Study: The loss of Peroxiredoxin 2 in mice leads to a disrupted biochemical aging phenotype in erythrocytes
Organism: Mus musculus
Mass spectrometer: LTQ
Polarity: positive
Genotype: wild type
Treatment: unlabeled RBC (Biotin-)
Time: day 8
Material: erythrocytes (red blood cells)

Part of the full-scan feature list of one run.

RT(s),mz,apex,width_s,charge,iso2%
103,461.1,7.9e3,1,-,-
103,117.1,1.4e4,17,-,-
104,240.1,2.7e4,2,-,-
104,290.1,8.0e3,2,-,-
104,491.1,2.9e4,2,1,10
104,158.2,1.1e4,19,-,-
105,162.1,1.4e4,19,-,-
105,267.1,1.3e4,2,-,-
105,411.5,9.5e3,9,1,-
107,179.1,1.4e4,19,-,-
107,225.1,1.1e4,17,-,-
107,232.1,5.6e4,2,-,-
108,191.1,6.5e4,2,1,-
108,223.1,1.8e4,20,-,-
108,375.6,1.8e4,2,1,-
108,419.2,1.1e4,2,1,-
108,211.1,1.7e4,4,-,-
109,134.2,1.1e4,3,-,-
109,227.1,8.9e3,19,-,-
109,185.1,5.4e4,3,-,-
109,186.1,3.4e4,20,-,-
110,295.1,7.6e3,2,-,-
110,302.2,3.6e4,2,1,-
111,272.0,9.4e3,4,-,-
111,355.3,8.2e3,2,-,-
111,234.0,6.4e4,2,-,-
111,531.1,1.7e4,3,-,-
111,244.1,1.6e4,3,-,-
111,345.0,1.4e4,3,-,-
111,446.0,1.2e4,2,-,-
111,532.1,1.0e4,2,1,-
111,445.2,1.0e4,3,-,-
111,322.3,9.9e3,2,-,-
111,342.9,9.6e3,3,-,-
111,344.0,9.6e3,2,-,-
111,360.2,9.4e3,2,-,-
111,486.1,9.4e3,3,-,-
111,567.8,4.4e4,2,1,-
111,280.1,2.0e4,2,-,-
111,308.0,1.8e4,2,-,-
